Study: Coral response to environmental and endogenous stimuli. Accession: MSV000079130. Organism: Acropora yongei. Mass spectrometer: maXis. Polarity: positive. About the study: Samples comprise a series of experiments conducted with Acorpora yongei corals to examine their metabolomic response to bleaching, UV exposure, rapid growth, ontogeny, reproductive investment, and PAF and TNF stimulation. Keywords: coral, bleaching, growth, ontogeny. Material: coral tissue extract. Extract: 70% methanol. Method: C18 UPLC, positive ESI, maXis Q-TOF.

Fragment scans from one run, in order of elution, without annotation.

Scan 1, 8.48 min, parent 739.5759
[128.9471]=66
[158.9686]=87
[181.0819]=82
[226.9497]=81
[251.1060]=70
[261.9815]=70
[265.9586]=59
[381.2961]=999
[381.8010]=82
[382.2986]=291
[383.3072]=111
[384.3165]=61
[385.2268]=59
[737.3940]=69

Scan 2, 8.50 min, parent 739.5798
[133.9831]=172
[151.0408]=150
[226.9546]=301
[318.1934]=137
[330.9062]=142
[381.2982]=999
[381.3741]=161
[381.9496]=150
[382.3029]=330
[396.8962]=137
[398.9026]=137
[453.0345]=129
[516.9401]=129
[665.5239]=132

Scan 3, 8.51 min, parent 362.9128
[91.0571]=429
[104.1094]=539
[104.9661]=419
[149.1192]=370
[158.9639]=999
[160.9670]=419
[208.0710]=539
[226.9433]=409
[232.0552]=390
[233.1114]=449
[241.0600]=539
[315.2000]=519
[361.1928]=379
[361.2465]=400

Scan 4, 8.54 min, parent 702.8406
[158.9598]=162
[184.0674]=183
[200.9471]=199
[226.9469]=999
[227.9530]=220
[294.9411]=168
[308.1724]=165
[362.9171]=446
[422.8752]=156
[535.4902]=162
[556.8889]=189
[568.7393]=183
[630.8020]=162
[700.4825]=171

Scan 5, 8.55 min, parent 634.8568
[159.9759]=183
[186.0969]=152
[202.0603]=163
[226.9485]=999
[227.9500]=149
[242.9232]=155
[294.9445]=140
[336.9307]=186
[362.9227]=444
[454.0454]=192
[471.8579]=143
[498.9131]=252
[587.3081]=286
[631.4970]=169

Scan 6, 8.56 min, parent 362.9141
[90.9769]=237
[158.9619]=999
[159.9760]=166
[226.9466]=627
[246.9724]=269
[290.8159]=211
[293.1317]=233
[295.1387]=175
[307.3345]=121
[361.2461]=372

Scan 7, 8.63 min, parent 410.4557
[140.9565]=718
[153.0869]=874
[159.1209]=952
[162.9346]=734
[175.1429]=749
[184.0178]=703
[185.1263]=749
[186.2192]=687
[229.1566]=999
[239.1847]=812
[242.2786]=578
[302.1201]=562
[343.2139]=843
[377.1945]=562

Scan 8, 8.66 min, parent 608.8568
[119.0519]=198
[129.9819]=155
[158.9627]=344
[171.0066]=149
[174.9546]=256
[200.9532]=999
[257.2422]=146
[263.8726]=165
[265.9698]=192
[322.2027]=174
[336.9754]=198
[337.9515]=155
[395.2636]=155
[407.0902]=168

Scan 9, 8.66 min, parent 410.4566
[150.1271]=538
[155.0882]=604
[157.0947]=439
[159.1167]=593
[160.0771]=472
[162.9477]=560
[173.1290]=626
[177.0845]=670
[185.1267]=516
[211.1396]=417
[265.1997]=428
[289.2000]=999
[297.2149]=417
[392.2781]=560

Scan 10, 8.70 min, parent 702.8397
[150.1269]=171
[184.0719]=215
[194.9362]=180
[200.9560]=209
[226.9515]=999
[227.9527]=187
[247.1010]=190
[310.2971]=155
[362.9295]=566
[430.9155]=187
[489.3752]=164
[502.4846]=161
[602.3701]=174
[602.4336]=158

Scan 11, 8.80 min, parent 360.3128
[97.1003]=139
[103.0544]=128
[104.9643]=112
[105.0703]=999
[106.0764]=142
[122.0976]=174
[123.1010]=283
[132.9875]=128
[158.9630]=280
[226.9515]=163
[256.2605]=114
[257.2677]=112
[344.2298]=117

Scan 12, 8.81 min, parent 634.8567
[123.0392]=197
[158.9654]=283
[159.1169]=157
[211.0938]=163
[226.9525]=999
[267.1678]=135
[278.1431]=148
[294.9485]=181
[305.2495]=289
[317.8846]=160
[337.2829]=172
[393.2174]=166
[430.8249]=135
[515.2808]=157

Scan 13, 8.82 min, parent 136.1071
[91.0535]=109
[105.0539]=86
[106.0626]=314
[107.0724]=101
[120.0814]=410
[121.0890]=999
[122.0897]=92
[133.0884]=122
[134.0959]=275

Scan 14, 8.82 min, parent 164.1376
[76.9327]=222
[106.0619]=130
[119.0889]=164
[120.0805]=218
[121.0888]=150
[131.0688]=174
[134.0037]=160
[134.0956]=481
[135.1024]=999
[136.1092]=147
[147.0850]=143
[148.1101]=399
[149.1197]=375
[151.0601]=184

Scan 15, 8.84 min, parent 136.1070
[91.0551]=126
[96.0849]=124
[104.0525]=97
[106.0643]=245
[107.0683]=248
[117.0538]=42
[118.0668]=141
[120.0800]=778
[121.0890]=999
[122.0924]=245
[123.0940]=80
[124.0851]=117
[133.0904]=119
[134.0954]=274

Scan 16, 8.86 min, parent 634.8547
[125.0600]=110
[158.9642]=127
[160.9716]=129
[200.9527]=124
[226.9488]=999
[226.9893]=156
[227.9545]=136
[234.2028]=117
[259.0382]=107
[295.2101]=163
[362.8388]=144
[432.1785]=122
[434.8843]=119
[632.5069]=107

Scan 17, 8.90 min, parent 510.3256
[158.9627]=816
[177.0809]=949
[223.0900]=800
[236.9117]=933
[308.8952]=800
[311.0922]=700
[372.8960]=866
[381.2937]=949
[390.2448]=716
[408.3297]=700
[464.3002]=733
[507.3390]=900
[507.8053]=999
[508.3840]=849

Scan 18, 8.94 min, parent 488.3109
[199.1153]=488
[200.9518]=610
[210.1055]=777
[216.9158]=444
[226.9507]=710
[227.1250]=610
[236.0253]=999
[238.9327]=433
[293.1664]=521
[402.0183]=710
[419.3231]=455
[422.2542]=455
[449.3430]=466
[486.3205]=621

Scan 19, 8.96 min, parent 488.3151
[158.9606]=763
[200.9476]=763
[216.9125]=745
[218.9249]=999
[226.9446]=836
[265.9532]=781
[351.9439]=763
[374.9097]=472
[427.3561]=781
[434.8766]=600
[438.3573]=472
[441.3248]=454
[485.3633]=618
[486.4337]=436

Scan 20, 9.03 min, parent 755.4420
[158.9678]=77
[207.9966]=63
[226.9503]=60
[336.9244]=96
[345.9078]=82
[400.2769]=82
[510.4531]=63
[571.4590]=62
[625.8852]=60
[687.4834]=999
[687.5821]=64
[688.4840]=430
[689.4685]=113
[727.4841]=63

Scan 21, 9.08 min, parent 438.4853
[109.1004]=782
[151.1484]=695
[174.9619]=782
[186.2172]=680
[187.2207]=767
[205.0796]=999
[214.2398]=811
[285.1401]=391
[294.1527]=680
[337.1441]=709
[362.2498]=478
[407.1633]=420
[422.4394]=478
[436.3531]=391

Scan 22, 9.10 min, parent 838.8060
[142.0743]=156
[226.9531]=340
[294.9301]=156
[362.9267]=626
[362.9807]=147
[364.9284]=164
[395.8893]=159
[430.9153]=999
[498.8966]=504
[566.8964]=231
[652.8209]=156
[736.8218]=159
[747.5024]=147
[761.4911]=234

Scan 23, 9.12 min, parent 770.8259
[150.1272]=152
[158.9612]=171
[216.9220]=160
[226.9511]=999
[227.9448]=144
[242.9427]=147
[298.9262]=144
[362.9294]=532
[412.8568]=157
[430.9110]=418
[432.9172]=163
[519.5083]=171
[752.5604]=152
[768.5853]=201

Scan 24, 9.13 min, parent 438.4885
[99.0573]=999
[153.0922]=849
[158.9612]=369
[167.1459]=657
[186.2224]=849
[193.0821]=547
[243.2964]=602
[264.8403]=246
[266.0432]=561
[358.1964]=424
[379.2159]=602
[379.2507]=671
[399.2822]=602
[430.2794]=643

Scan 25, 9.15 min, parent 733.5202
[184.0734]=483
[226.9518]=290
[227.9630]=170
[292.9013]=161
[308.9918]=158
[329.2394]=188
[393.2949]=999
[394.3013]=313
[395.3053]=193
[396.3056]=199
[399.2175]=149
[429.2913]=158
[713.4735]=164
[730.6017]=152

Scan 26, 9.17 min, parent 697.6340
[158.9633]=50
[200.9637]=61
[226.9507]=109
[292.2614]=55
[310.9224]=51
[359.2899]=50
[360.3244]=999
[361.3259]=227
[420.9027]=49
[421.9067]=55
[429.3331]=57
[497.2668]=63
[604.8607]=52
[695.5037]=48

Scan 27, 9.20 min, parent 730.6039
[146.9788]=43
[158.9611]=45
[184.0764]=200
[226.9513]=107
[242.9271]=42
[325.0634]=49
[337.1071]=43
[360.3326]=51
[390.8684]=43
[393.2169]=44
[393.2951]=999
[394.2999]=434
[395.2968]=63
[432.7142]=46

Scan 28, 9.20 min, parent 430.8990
[103.9512]=166
[109.1004]=589
[110.1003]=207
[158.9645]=999
[159.9689]=183
[189.0466]=217
[205.0451]=163
[226.9505]=142
[227.0202]=183
[227.9477]=139
[279.1128]=203
[311.2905]=169
[386.3880]=135
[429.3012]=430

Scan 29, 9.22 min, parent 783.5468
[184.0716]=44
[393.2959]=999
[394.2983]=264
[413.2640]=481
[414.2689]=63

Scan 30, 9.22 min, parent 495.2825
[90.9773]=284
[124.0407]=265
[140.0153]=425
[158.9648]=691
[163.0718]=351
[201.0687]=277
[226.9482]=999
[311.8272]=296
[322.2448]=277
[360.2171]=321
[366.9680]=271
[371.8065]=265
[429.2838]=654
[493.1241]=345

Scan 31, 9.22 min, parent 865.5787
[158.9597]=92
[208.0075]=92
[226.9518]=126
[294.9473]=94
[393.2974]=719
[394.2943]=246
[457.8575]=113
[472.8886]=105
[495.2975]=999
[496.3011]=296
[497.2870]=100
[514.8994]=98
[524.8243]=111
[863.5336]=124

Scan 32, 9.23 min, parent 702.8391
[226.9469]=549
[227.9561]=132
[311.1423]=152
[335.1578]=149
[362.9260]=760
[365.0110]=146
[393.3004]=191
[430.9115]=999
[431.9103]=383
[438.5074]=169
[498.8953]=149
[566.9038]=144
[634.8897]=197
[700.9278]=175

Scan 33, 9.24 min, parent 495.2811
[158.9595]=935
[220.9345]=392
[226.9476]=999
[257.0753]=352
[267.1142]=400
[315.1423]=471
[351.1672]=328
[352.9148]=320
[396.8186]=288
[425.1736]=360
[435.2039]=432
[437.2947]=440
[455.3476]=416
[493.2425]=312

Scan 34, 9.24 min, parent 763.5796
[158.9658]=120
[184.0735]=204
[216.9231]=96
[226.9493]=146
[289.1549]=82
[347.2882]=86
[362.9221]=87
[370.1729]=80
[391.2760]=83
[393.2961]=999
[394.2965]=337
[420.8827]=122
[449.3330]=90
[708.8256]=79

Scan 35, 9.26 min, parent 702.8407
[184.0690]=204
[226.9487]=999
[227.9569]=182
[289.1012]=105
[294.9353]=307
[333.2077]=103
[353.8955]=148
[362.9225]=317
[364.9311]=135
[429.3208]=119
[430.8975]=150
[502.4171]=119
[635.3990]=127
[644.5367]=105

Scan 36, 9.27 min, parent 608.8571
[158.9624]=180
[184.0717]=142
[200.9512]=999
[226.9529]=133
[227.9591]=161
[243.9356]=121
[265.9620]=133
[270.8420]=121
[295.3165]=121
[336.9225]=297
[349.1642]=133
[375.2835]=114
[434.8642]=135
[505.3834]=116

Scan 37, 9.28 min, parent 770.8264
[158.9614]=133
[226.9543]=429
[362.9240]=335
[383.1563]=187
[401.9436]=136
[412.2551]=142
[413.1890]=136
[430.9137]=999
[498.9072]=338
[508.6031]=148
[564.1522]=131
[634.8673]=221
[687.4446]=170
[702.8751]=287

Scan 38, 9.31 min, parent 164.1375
[71.9136]=100
[103.0526]=123
[117.0716]=116
[118.0556]=128
[120.0860]=164
[133.0865]=106
[134.0985]=778
[135.1038]=999
[135.1276]=104
[136.1060]=114
[147.9919]=116
[148.1079]=128
[149.1183]=325
[164.1412]=142

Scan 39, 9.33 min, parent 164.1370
[109.0798]=118
[120.0794]=544
[121.0938]=157
[134.0962]=753
[135.1046]=999
[136.0088]=94
[136.0934]=115
[136.1203]=44
[138.0776]=81
[148.1108]=152
[149.1171]=345
[150.1215]=136

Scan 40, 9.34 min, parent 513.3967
[106.9597]=703
[107.9662]=379
[150.1251]=490
[158.9655]=999
[174.9647]=472
[175.9506]=407
[181.1092]=509
[200.9540]=388
[226.9516]=536
[227.9453]=453
[232.8935]=481
[242.9162]=546
[243.9477]=555
[340.1732]=546

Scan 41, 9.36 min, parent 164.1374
[103.0566]=129
[106.0726]=112
[107.0730]=107
[120.0808]=384
[134.0732]=107
[134.0971]=658
[135.1036]=999
[136.1076]=436
[137.0810]=105
[146.1002]=114
[148.1106]=272
[149.0834]=120
[149.1188]=443
[150.1228]=131

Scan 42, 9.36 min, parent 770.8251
[158.9640]=394
[160.9626]=208
[226.9512]=999
[294.9407]=226
[362.9274]=886
[413.2746]=290
[430.9158]=333
[495.1619]=174
[518.5032]=296
[522.5943]=223
[566.8999]=174
[641.6084]=174
[701.4957]=174
[768.5757]=238

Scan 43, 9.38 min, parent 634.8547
[158.9629]=229
[159.9642]=85
[199.1441]=75
[226.9509]=999
[227.9530]=76
[263.1336]=76
[291.1706]=71
[294.9430]=113
[336.8851]=101
[362.9327]=212
[391.8458]=100
[546.4728]=80
[566.3624]=71
[632.4268]=73

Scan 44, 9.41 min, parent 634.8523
[109.0631]=103
[130.0708]=124
[144.9570]=92
[158.9641]=384
[226.9513]=999
[227.9512]=120
[274.9034]=111
[294.9332]=238
[362.8411]=97
[362.9192]=313
[363.9299]=86
[427.8603]=97
[462.9026]=101
[565.3443]=94

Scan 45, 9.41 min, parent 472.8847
[129.9913]=155
[158.9615]=373
[198.9531]=178
[200.9507]=999
[201.9539]=148
[203.1349]=178
[211.1026]=214
[226.9577]=208
[268.9373]=195
[336.9263]=244
[453.1068]=181
[470.4046]=287
[471.2251]=155
[471.3374]=195

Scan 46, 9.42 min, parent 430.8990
[90.9781]=191
[139.0755]=137
[158.9625]=999
[159.9666]=113
[160.9674]=92
[161.0205]=104
[203.0554]=125
[207.1024]=203
[226.9510]=492
[289.1870]=212
[388.3824]=152
[413.2335]=140
[429.2402]=83
[429.3149]=206

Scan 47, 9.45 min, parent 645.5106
[126.0328]=130
[135.1234]=140
[158.9612]=175
[226.9509]=175
[238.2599]=142
[262.2537]=210
[264.2660]=636
[265.2731]=165
[449.2889]=128
[502.5018]=308
[503.5066]=244
[520.5122]=999
[521.5062]=196
[522.5050]=161

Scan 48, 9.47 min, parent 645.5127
[162.9985]=213
[200.9525]=263
[262.2450]=294
[264.2676]=551
[264.9892]=232
[280.2578]=232
[500.4773]=229
[502.4976]=823
[503.4975]=241
[518.4960]=393
[519.5014]=356
[520.5096]=999
[521.5140]=266
[524.8288]=223

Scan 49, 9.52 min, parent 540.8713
[129.9896]=133
[151.0374]=119
[158.9646]=244
[200.9482]=999
[200.9865]=123
[224.8833]=100
[226.9505]=176
[257.0880]=123
[276.9314]=112
[383.2359]=116
[393.2152]=128
[475.3481]=104
[481.3984]=112
[539.2448]=102

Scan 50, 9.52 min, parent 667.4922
[129.9973]=161
[148.0108]=571
[226.9462]=999
[298.9180]=176
[301.1276]=180
[362.9222]=176
[364.1364]=206
[430.9051]=221
[514.9888]=168
[540.4602]=251
[542.4880]=182
[543.4864]=347
[558.4886]=233
[559.4930]=251

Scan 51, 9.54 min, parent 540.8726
[90.9718]=150
[104.1075]=147
[125.0983]=153
[175.9555]=159
[183.0961]=118
[200.9511]=999
[201.9732]=132
[203.1288]=126
[226.9548]=132
[237.1214]=167
[270.3354]=144
[336.9198]=150
[482.2785]=118
[531.6533]=191

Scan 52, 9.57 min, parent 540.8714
[132.9877]=122
[159.0820]=142
[200.8609]=147
[200.9541]=999
[205.0912]=99
[268.9276]=108
[270.9844]=101
[277.1387]=99
[336.9143]=110
[353.2052]=129
[385.1656]=131
[397.3885]=115
[537.6331]=145
[538.4186]=147

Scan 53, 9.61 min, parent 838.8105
[158.9571]=133
[161.0120]=127
[174.9373]=149
[218.0833]=104
[226.9527]=472
[265.9512]=125
[294.9355]=186
[362.9266]=928
[430.9114]=999
[432.9237]=114
[498.9031]=321
[500.9010]=168
[566.9042]=168
[567.8790]=200

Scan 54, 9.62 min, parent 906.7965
[226.9487]=835
[362.9164]=999
[364.9269]=168
[378.9120]=168
[430.9155]=721
[442.3158]=287
[498.9021]=434
[505.3068]=170
[543.4495]=165
[547.1161]=150
[566.8748]=215
[608.8383]=155
[734.8267]=165
[815.4057]=165

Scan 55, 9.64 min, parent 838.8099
[200.9532]=172
[226.9497]=305
[362.9299]=305
[430.9125]=999
[482.5007]=188
[494.9027]=185
[498.8939]=449
[566.8881]=843
[634.8736]=496
[653.5623]=172
[656.5828]=194
[702.8610]=229
[744.8318]=169
[770.8568]=480

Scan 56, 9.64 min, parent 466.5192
[95.0868]=647
[158.9684]=830
[161.0578]=802
[197.9693]=830
[225.0451]=591
[226.9479]=661
[242.2778]=999
[242.9267]=999
[243.8985]=661
[245.9323]=675
[360.1456]=605
[397.2321]=886
[425.2815]=605
[464.2917]=703

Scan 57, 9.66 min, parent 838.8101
[158.9606]=192
[226.9506]=589
[294.9400]=243
[295.9327]=149
[334.9249]=138
[339.2841]=138
[362.9230]=524
[363.9300]=227
[401.3320]=146
[430.9088]=999
[479.2058]=154
[498.8974]=554
[634.8279]=140
[771.8381]=143

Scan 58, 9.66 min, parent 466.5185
[128.9537]=671
[129.9836]=688
[134.9982]=868
[158.9619]=721
[174.9535]=966
[175.0298]=671
[181.0843]=671
[214.2478]=704
[226.9478]=639
[262.1036]=999
[307.1395]=688
[355.1250]=901
[463.5562]=721
[464.4693]=573

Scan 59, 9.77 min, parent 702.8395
[158.9619]=193
[219.0901]=65
[221.0653]=72
[226.9504]=999
[227.9550]=111
[228.9550]=73
[263.1551]=68
[265.1605]=65
[266.1888]=70
[294.9395]=65
[362.9244]=403
[363.9288]=191
[430.9141]=150
[574.8647]=75

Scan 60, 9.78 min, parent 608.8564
[135.0052]=97
[158.9598]=255
[200.9509]=999
[201.9520]=92
[202.9562]=129
[226.9500]=199
[231.0587]=99
[252.8812]=95
[265.9592]=110
[270.9809]=139
[336.9259]=212
[337.0627]=102
[413.2524]=116
[606.4114]=160

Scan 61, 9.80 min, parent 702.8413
[158.9627]=177
[190.9279]=70
[192.2446]=83
[226.9513]=999
[265.9744]=77
[294.9380]=168
[336.9260]=70
[362.9263]=263
[364.8439]=63
[420.8931]=66
[469.9365]=75
[500.9241]=83
[632.4382]=76
[699.4728]=69

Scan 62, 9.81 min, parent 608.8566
[158.9635]=125
[200.9515]=999
[202.9498]=125
[226.9482]=247
[237.0014]=143
[268.9394]=139
[327.2191]=157
[336.9241]=769
[338.9175]=127
[339.9001]=122
[345.1450]=132
[404.9146]=578
[472.8865]=230
[472.9162]=127

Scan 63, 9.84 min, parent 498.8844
[90.9774]=108
[90.9926]=71
[158.9632]=999
[159.9653]=110
[184.8883]=52
[197.9711]=70
[226.9498]=582
[227.9510]=64
[244.9628]=57
[277.1277]=58
[295.9466]=52
[296.8580]=69
[496.8129]=63
[497.3825]=57

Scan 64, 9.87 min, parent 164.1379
[90.8899]=75
[94.0609]=77
[106.0657]=160
[107.0744]=89
[120.0808]=376
[121.0891]=174
[122.0737]=74
[131.0730]=150
[134.0955]=568
[135.1037]=999
[146.0931]=89
[148.1103]=216
[149.1207]=395
[164.1418]=470

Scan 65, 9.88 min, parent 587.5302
[226.9462]=999
[226.9775]=446
[250.1476]=399
[265.9644]=484
[311.9290]=361
[336.9206]=622
[404.9118]=453
[430.9387]=361
[472.8969]=384
[478.1297]=484
[518.8407]=377
[551.4988]=668
[583.8936]=492
[585.4708]=638

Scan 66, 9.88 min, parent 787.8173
[158.9647]=162
[200.9529]=159
[226.9522]=999
[242.9343]=367
[310.9268]=435
[312.9245]=159
[336.9260]=178
[362.9283]=197
[378.9120]=203
[379.9137]=356
[430.9085]=338
[447.8986]=216
[503.8990]=165
[514.8879]=173

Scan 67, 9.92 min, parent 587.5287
[142.0888]=544
[158.9637]=706
[200.9522]=999
[244.9418]=536
[247.9066]=487
[315.2363]=447
[332.9333]=398
[336.9291]=390
[345.1874]=398
[355.1526]=414
[371.2444]=577
[394.2682]=552
[517.2166]=520
[585.4688]=463

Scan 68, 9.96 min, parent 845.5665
[158.9645]=704
[160.1197]=355
[200.9488]=529
[226.9493]=999
[239.9458]=355
[263.1196]=355
[430.9097]=391
[431.9080]=325
[473.9100]=361
[505.8773]=325
[512.8788]=337
[575.1083]=488
[582.8918]=457
[843.4902]=517

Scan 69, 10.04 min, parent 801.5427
[158.9635]=298
[175.9580]=136
[185.0752]=175
[216.9188]=159
[226.9529]=999
[265.9542]=136
[352.9086]=139
[380.9187]=136
[395.8968]=173
[494.1109]=145
[498.9010]=290
[556.8901]=136
[619.5527]=167
[745.8484]=142

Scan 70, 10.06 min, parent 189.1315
[106.8974]=128
[115.0534]=137
[118.0614]=108
[118.9670]=204
[119.9676]=131
[121.0862]=149
[128.9626]=277
[134.0967]=999
[135.0975]=175
[143.0815]=125
[148.1084]=280
[149.1177]=641
[174.1067]=111
[174.1277]=128

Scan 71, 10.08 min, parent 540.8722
[90.9778]=172
[130.9963]=132
[158.9658]=205
[200.9522]=999
[226.9498]=343
[265.9563]=191
[311.9238]=141
[330.1614]=155
[357.8961]=203
[365.1956]=144
[407.2642]=158
[409.2185]=146
[470.2755]=138
[509.8432]=141

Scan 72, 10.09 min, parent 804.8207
[158.9616]=180
[201.1177]=245
[226.9514]=999
[243.9276]=180
[294.9336]=309
[340.9630]=210
[362.9283]=358
[367.1797]=239
[446.9040]=229
[530.8729]=190
[668.8371]=177
[669.2060]=164
[737.8235]=190
[802.5723]=210

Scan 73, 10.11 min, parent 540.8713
[158.9666]=154
[174.9517]=101
[200.9507]=999
[201.9569]=117
[219.0971]=121
[226.9529]=112
[259.1267]=108
[265.9693]=101
[270.9682]=137
[298.9133]=97
[448.3835]=110
[470.7505]=121
[479.2997]=104
[539.3357]=106

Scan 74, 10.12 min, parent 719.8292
[216.9402]=175
[226.9513]=999
[242.9258]=355
[243.9422]=207
[294.9404]=198
[298.8617]=178
[310.9212]=239
[313.0356]=163
[362.9238]=218
[430.9112]=297
[472.9336]=169
[514.8978]=169
[537.4803]=169
[649.3951]=207

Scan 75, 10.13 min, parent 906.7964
[226.9509]=746
[266.9695]=122
[294.9337]=465
[362.9275]=493
[366.9390]=120
[430.9141]=999
[431.9245]=196
[431.9700]=124
[473.3484]=145
[475.4160]=113
[498.9032]=295
[566.8946]=265
[702.8630]=283
[722.0098]=113

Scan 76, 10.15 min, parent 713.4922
[158.9240]=308
[158.9660]=364
[200.9522]=383
[226.9503]=999
[276.9468]=308
[295.9446]=358
[352.8989]=345
[362.9267]=401
[367.1151]=401
[375.9532]=327
[431.9378]=389
[448.2657]=315
[514.9341]=376
[643.8994]=469

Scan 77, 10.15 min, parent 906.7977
[129.9847]=119
[159.9668]=123
[226.9514]=308
[336.9225]=169
[362.9291]=328
[363.9364]=159
[376.2311]=121
[430.9134]=999
[498.9052]=244
[499.9052]=175
[566.8886]=234
[634.8746]=195
[667.8377]=121
[904.5826]=125

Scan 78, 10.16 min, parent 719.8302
[165.0484]=182
[174.9491]=199
[226.9505]=999
[243.9410]=255
[310.9251]=224
[362.9313]=196
[378.9095]=263
[379.9422]=207
[430.9108]=190
[445.1363]=196
[447.9118]=160
[514.9070]=162
[540.8956]=263
[608.8772]=179

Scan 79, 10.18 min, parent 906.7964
[158.9663]=310
[226.9537]=507
[227.9545]=197
[291.0214]=197
[294.9472]=225
[362.9260]=726
[363.9314]=273
[430.9169]=999
[498.9044]=738
[566.8900]=571
[567.8997]=295
[634.8885]=319
[702.8622]=291
[838.8318]=237

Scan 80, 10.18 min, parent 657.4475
[130.0119]=169
[133.0980]=196
[147.0418]=199
[158.9650]=301
[200.9524]=263
[227.0119]=178
[265.9551]=166
[299.1611]=178
[515.3664]=190
[525.3906]=225
[555.4075]=999
[555.4609]=269
[556.4115]=245
[569.4197]=242

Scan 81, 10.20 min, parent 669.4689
[90.9757]=254
[150.1322]=266
[158.9652]=470
[216.9192]=412
[226.9514]=999
[258.9051]=246
[262.2622]=250
[294.9366]=466
[311.0275]=246
[327.1301]=283
[353.0213]=241
[356.8682]=254
[362.9285]=320
[592.3322]=250

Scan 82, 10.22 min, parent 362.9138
[90.9776]=541
[158.9630]=999
[159.9712]=148
[160.9670]=202
[226.9480]=482
[228.0466]=241
[230.0133]=187
[230.0616]=246
[242.0498]=285
[297.1118]=113
[307.1501]=207
[307.1815]=157
[358.1205]=187
[361.1625]=153

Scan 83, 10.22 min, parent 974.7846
[174.9404]=163
[226.9521]=999
[265.9616]=217
[294.9354]=265
[295.9500]=160
[430.9140]=717
[447.9181]=205
[464.8685]=211
[498.9054]=537
[499.9070]=168
[566.8837]=334
[634.8748]=565
[637.0063]=163
[702.8644]=225

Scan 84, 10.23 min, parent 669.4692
[116.0612]=196
[158.9626]=357
[226.9500]=999
[249.1575]=152
[268.9462]=152
[294.9469]=287
[311.2972]=158
[324.0125]=155
[362.9330]=319
[411.0466]=240
[440.9577]=152
[500.9290]=208
[502.8753]=182
[558.4455]=188

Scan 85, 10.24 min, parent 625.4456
[107.9664]=299
[181.0448]=267
[200.9498]=424
[216.9241]=642
[218.9200]=303
[226.9528]=999
[298.9301]=241
[336.9275]=245
[353.9122]=285
[368.8821]=245
[502.8701]=308
[525.5231]=294
[623.3712]=401
[623.4603]=691

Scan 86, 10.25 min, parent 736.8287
[109.1088]=198
[158.9662]=619
[201.9425]=163
[226.9522]=999
[227.9512]=239
[243.9429]=207
[294.9378]=163
[324.1569]=163
[350.9420]=182
[362.9262]=358
[530.4665]=198
[597.4830]=252
[704.4708]=169
[708.4222]=166

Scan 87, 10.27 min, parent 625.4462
[158.9648]=751
[200.9558]=447
[216.9163]=552
[226.9508]=999
[265.9622]=651
[281.9337]=298
[285.0399]=342
[299.3127]=276
[319.1498]=353
[352.8899]=364
[404.9144]=298
[502.8977]=309
[622.5461]=315
[623.4708]=486

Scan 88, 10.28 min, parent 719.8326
[158.9617]=199
[174.9536]=156
[200.9512]=149
[216.9198]=124
[226.9525]=999
[243.9414]=270
[284.9055]=142
[294.9395]=486
[362.9327]=195
[400.8838]=142
[420.8955]=128
[430.9209]=149
[472.8984]=179
[543.3979]=135

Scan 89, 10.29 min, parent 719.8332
[158.9623]=227
[200.9575]=281
[226.9504]=999
[265.9650]=274
[310.9307]=196
[311.9297]=288
[352.9123]=203
[362.9266]=207
[378.9121]=217
[388.8484]=213
[404.9237]=227
[500.8937]=210
[516.7897]=193
[694.8568]=190

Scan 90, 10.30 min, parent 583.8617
[107.9668]=247
[157.0972]=409
[158.9602]=340
[174.9330]=181
[175.0274]=175
[177.0103]=162
[226.9481]=639
[242.9238]=274
[243.9459]=198
[311.1429]=175
[337.1543]=155
[483.2927]=158
[581.4411]=999
[581.8577]=165

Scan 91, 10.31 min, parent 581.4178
[107.9639]=568
[119.0843]=470
[158.9609]=519
[176.0448]=549
[189.0871]=470
[226.9545]=999
[239.9949]=656
[242.9366]=637
[243.9403]=568
[244.9563]=549
[364.1371]=480
[392.2813]=607
[578.6592]=539
[579.4282]=519
